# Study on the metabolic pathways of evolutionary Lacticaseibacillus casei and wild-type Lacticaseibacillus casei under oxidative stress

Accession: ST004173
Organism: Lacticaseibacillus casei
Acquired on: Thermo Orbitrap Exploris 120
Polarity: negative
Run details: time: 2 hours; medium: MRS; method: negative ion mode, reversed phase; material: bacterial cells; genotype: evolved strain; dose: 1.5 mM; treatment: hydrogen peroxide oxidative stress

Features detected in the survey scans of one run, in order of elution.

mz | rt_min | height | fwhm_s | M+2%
214.0835 | 0.69 | 5.4e5 | 2 | -
313.0790 | 0.69 | 4.9e5 | 2 | -
188.0202 | 0.69 | 4.6e5 | 3 | -
237.0620 | 0.69 | 4.4e5 | 3 | -
829.3700 | 0.69 | 4.2e5 | 1 | -
252.0725 | 0.69 | 2.8e6 | 2 | -
373.1365 | 0.69 | 2.0e6 | 2 | -
317.1469 | 0.69 | 1.7e6 | 3 | -
201.0518 | 0.69 | 1.6e6 | 2 | -
273.1206 | 0.69 | 1.6e6 | 2 | -
304.1153 | 0.69 | 1.4e6 | 2 | -
314.0761 | 0.69 | 1.4e6 | 2 | -
316.1153 | 0.69 | 1.3e6 | 2 | -
372.0711 | 0.69 | 1.2e6 | 1 | -
459.1141 | 0.69 | 9.5e5 | 2 | -
230.1149 | 0.69 | 7.8e5 | 2 | -
337.1258 | 0.69 | 7.8e5 | 2 | -
487.1083 | 0.69 | 7.1e5 | 1 | -
299.0286 | 0.69 | 6.9e5 | 2 | -
267.1465 | 0.69 | 6.7e5 | 2 | -
276.1203 | 0.69 | 6.7e5 | 3 | -
208.0828 | 0.69 | 6.3e5 | 1 | -
326.0398 | 0.69 | 5.6e5 | 2 | -
361.1366 | 0.70 | 2.6e6 | 2 | -
189.0042 | 0.70 | 1.9e6 | 8 | -
280.1040 | 0.70 | 1.8e6 | 2 | -
246.1097 | 0.70 | 1.7e6 | 3 | -
203.1039 | 0.70 | 1.4e6 | 2 | -
228.0628 | 0.70 | 1.3e6 | 2 | -
209.0668 | 0.70 | 1.1e6 | 5 | -
362.1204 | 0.70 | 1.0e6 | 2 | -
436.1578 | 0.70 | 9.8e5 | 2 | -
460.0283 | 0.70 | 9.2e5 | 1 | -
303.1311 | 0.70 | 6.6e5 | 2 | -
343.0897 | 0.70 | 5.5e5 | 3 | -
484.1444 | 0.70 | 5.1e5 | 2 | -
184.0729 | 0.70 | 4.8e5 | 2 | -
391.1473 | 0.70 | 4.7e5 | 2 | -
330.1422 | 0.70 | 4.6e5 | 2 | -
418.1581 | 0.70 | 2.7e6 | 2 | -
460.1689 | 0.70 | 2.7e6 | 2 | -
243.0988 | 0.70 | 2.0e6 | 2 | -
331.1261 | 0.70 | 2.0e6 | 2 | -
389.1317 | 0.70 | 2.0e6 | 2 | -
307.1149 | 0.70 | 1.5e6 | 2 | -
282.0833 | 0.70 | 1.4e6 | 2 | -
371.1572 | 0.70 | 1.4e6 | 2 | -
332.1102 | 0.70 | 1.4e6 | 2 | -
430.1579 | 0.70 | 1.3e6 | 2 | -
520.1721 | 0.70 | 1.3e6 | 2 | -
314.1014 | 0.70 | 1.3e6 | 2 | -
402.1630 | 0.70 | 1.2e6 | 2 | -
517.1905 | 0.70 | 1.2e6 | 2 | -
513.1246 | 0.70 | 1.0e6 | 2 | -
318.1309 | 0.70 | 1.0e6 | 2 | -
433.1577 | 0.70 | 9.7e5 | 2 | -
351.1055 | 0.70 | 9.6e5 | 3 | -
185.0932 | 0.70 | 9.1e5 | 2 | -
670.2046 | 0.70 | 8.5e5 | 2 | -
339.0957 | 0.70 | 8.3e5 | 2 | -
542.2585 | 0.70 | 8.1e5 | 2 | -
490.1790 | 0.70 | 7.6e5 | 2 | -
393.1526 | 0.70 | 7.6e5 | 2 | -
183.0067 | 0.70 | 7.4e5 | 2 | -
432.1739 | 0.70 | 6.9e5 | 2 | -
531.2058 | 0.70 | 6.9e5 | 2 | -
378.1519 | 0.70 | 6.6e5 | 1 | -
446.1527 | 0.70 | 6.4e5 | 2 | -
476.1637 | 0.70 | 6.3e5 | 2 | -
542.1488 | 0.70 | 5.9e5 | 2 | -
294.0832 | 0.70 | 5.9e5 | 4 | -
530.2226 | 0.70 | 5.7e5 | 1 | -
316.0983 | 0.70 | 5.4e5 | 1 | -
382.1149 | 0.70 | 5.0e5 | 1 | -
201.0267 | 0.70 | 4.7e5 | 2 | -
360.0710 | 0.70 | 4.6e5 | 3 | -
373.2091 | 0.70 | 4.4e5 | 1 | -
799.3238 | 0.70 | 4.4e5 | 1 | -
365.1567 | 0.70 | 4.3e5 | 2 | -
541.1634 | 0.70 | 4.2e5 | 2 | -
526.1503 | 0.70 | 4.2e5 | 3 | -
572.2326 | 0.71 | 3.6e6 | 2 | -
245.1145 | 0.71 | 3.5e6 | 2 | -
217.0831 | 0.71 | 3.4e6 | 2 | -
256.0941 | 0.71 | 3.0e6 | 2 | -
262.0934 | 0.71 | 2.9e6 | 2 | -
171.0413 | 0.71 | 2.7e6 | 2 | -
173.0569 | 0.71 | 2.6e6 | 2 | -
134.0473 | 0.71 | 2.1e6 | 2 | -
386.1681 | 0.71 | 2.1e6 | 2 | -
428.1789 | 0.71 | 2.1e6 | 2 | -
260.1254 | 0.71 | 1.9e6 | 2 | -
255.0723 | 0.71 | 1.9e6 | 3 | -
284.1366 | 0.71 | 1.8e6 | 2 | -
444.1737 | 0.71 | 1.8e6 | 2 | -
190.0358 | 0.71 | 1.7e6 | 2 | -
299.1363 | 0.71 | 1.7e6 | 2 | -
115.0037 | 0.71 | 1.6e6 | 3 | -
341.1467 | 0.71 | 1.5e6 | 2 | -
558.2171 | 0.71 | 1.5e6 | 2 | -
147.0300 | 0.71 | 1.4e6 | 3 | -
443.1904 | 0.71 | 1.3e6 | 2 | -
288.1203 | 0.71 | 1.3e6 | 2 | -
188.0930 | 0.71 | 1.3e6 | 2 | -
171.0777 | 0.71 | 1.3e6 | 2 | -
359.1573 | 0.71 | 1.3e6 | 1 | -
173.0933 | 0.71 | 1.3e6 | 2 | -
324.0940 | 0.71 | 1.3e6 | 2 | -
345.1415 | 0.71 | 1.2e6 | 2 | -
217.1195 | 0.71 | 1.2e6 | 2 | -
515.2105 | 0.71 | 1.1e6 | 2 | -
272.0889 | 0.71 | 1.1e6 | 2 | -
381.1154 | 0.71 | 1.1e6 | 2 | -
244.1305 | 0.71 | 1.1e6 | 2 | -
341.1202 | 0.71 | 1.1e6 | 1 | -
474.1842 | 0.71 | 1.1e6 | 2 | -
329.1468 | 0.71 | 1.0e6 | 2 | -
519.2069 | 0.71 | 1.0e6 | 2 | -
556.2380 | 0.71 | 9.4e5 | 2 | -
287.1363 | 0.71 | 9.2e5 | 2 | -
356.1576 | 0.71 | 8.7e5 | 2 | -
488.2000 | 0.71 | 8.3e5 | 2 | -
374.1680 | 0.71 | 8.1e5 | 2 | -
332.1465 | 0.71 | 7.9e5 | 2 | -
439.1247 | 0.71 | 7.8e5 | 2 | -
484.2166 | 0.71 | 7.4e5 | 2 | -
268.1418 | 0.71 | 7.4e5 | 2 | -
600.2277 | 0.71 | 7.2e5 | 2 | -
290.1361 | 0.71 | 7.1e5 | 1 | -
349.1255 | 0.71 | 7.1e5 | 2 | -
489.1955 | 0.71 | 7.0e5 | 1 | -
229.0467 | 0.71 | 7.0e5 | 2 | -
470.1877 | 0.71 | 7.0e5 | 2 | -
397.1135 | 0.71 | 6.9e5 | 3 | -
351.1410 | 0.71 | 6.9e5 | 2 | -
491.1633 | 0.71 | 6.6e5 | 2 | -
330.0613 | 0.71 | 6.3e5 | 2 | -
232.0464 | 0.71 | 6.3e5 | 3 | -
204.0515 | 0.71 | 6.2e5 | 5 | -
395.1309 | 0.71 | 6.1e5 | 2 | -
370.1733 | 0.71 | 6.0e5 | 3 | -
150.0423 | 0.71 | 6.0e5 | 1 | -
269.0182 | 0.71 | 5.8e5 | 2 | -
251.0775 | 0.71 | 5.6e5 | 3 | -
366.1167 | 0.71 | 5.4e5 | 2 | -
325.0890 | 0.71 | 5.4e5 | 2 | -
618.2380 | 0.71 | 5.3e5 | 2 | -
245.0781 | 0.71 | 5.3e5 | 3 | -
540.2423 | 0.71 | 5.1e5 | 2 | -
521.2105 | 0.71 | 5.1e5 | 1 | -
258.1098 | 0.71 | 4.9e5 | 2 | -
403.1471 | 0.71 | 4.9e5 | 2 | -
313.1519 | 0.71 | 4.5e5 | 4 | -
328.0807 | 0.71 | 4.2e5 | 2 | -
376.1031 | 0.71 | 2.7e6 | 3 | -
197.0127 | 0.71 | 2.2e6 | 2 | -
102.0197 | 0.71 | 2.2e6 | 3 | -
160.0253 | 0.71 | 1.7e6 | 3 | -
116.0718 | 0.71 | 1.6e6 | 3 | -
229.0831 | 0.71 | 1.2e6 | 2 | -
126.0197 | 0.71 | 1.2e6 | 2 | -
687.2584 | 0.71 | 1.1e6 | 2 | -
125.0010 | 0.71 | 1.1e6 | 5 | -
187.1090 | 0.71 | 1.1e6 | 2 | -
299.0993 | 0.71 | 9.3e5 | 2 | -
163.0613 | 0.71 | 9.3e5 | 2 | -
301.1519 | 0.71 | 9.0e5 | 2 | -
499.2153 | 0.71 | 8.8e5 | 2 | -
458.1881 | 0.71 | 8.5e5 | 2 | -
146.0824 | 0.71 | 8.5e5 | 2 | -
187.0726 | 0.71 | 8.2e5 | 3 | -
266.0883 | 0.71 | 7.3e5 | 3 | -
313.0446 | 0.71 | 7.3e5 | 3 | -
192.0335 | 0.71 | 6.9e5 | 2 | -
343.1256 | 0.71 | 6.4e5 | 2 | -
102.9568 | 0.71 | 6.4e5 | 6 | -
292.1042 | 0.71 | 6.1e5 | 1 | -
226.0834 | 0.71 | 6.0e5 | 1 | -
575.2321 | 0.71 | 6.0e5 | 2 | -
296.0990 | 0.71 | 5.9e5 | 4 | -
376.0904 | 0.71 | 5.3e5 | 6 | -
347.0402 | 0.71 | 4.9e5 | 2 | -
409.1470 | 0.71 | 4.5e5 | 3 | -
423.1622 | 0.71 | 4.4e5 | 1 | -
536.1660 | 0.71 | 4.2e5 | 2 | -
400.1837 | 0.71 | 4.2e5 | 3 | -
685.2802 | 0.72 | 5.4e5 | 1 | -
160.0616 | 0.72 | 1.5e6 | 3 | -
173.1045 | 0.72 | 1.1e6 | 4 | -
412.1833 | 0.72 | 6.7e5 | 2 | -
290.0884 | 0.72 | 2.4e6 | 3 | -
180.9311 | 0.72 | 6.2e5 | 3 | -
444.0225 | 0.72 | 5.8e5 | 1 | -
162.0409 | 0.72 | 4.9e5 | 4 | -
103.0036 | 0.73 | 3.3e6 | 1 | -
164.9571 | 0.73 | 2.8e6 | 3 | -
96.9556 | 0.73 | 8.7e5 | 1 | -
128.9596 | 0.73 | 7.8e5 | 3 | -
266.0047 | 0.73 | 7.8e5 | 3 | -
232.9024 | 0.73 | 7.2e5 | 4 | -
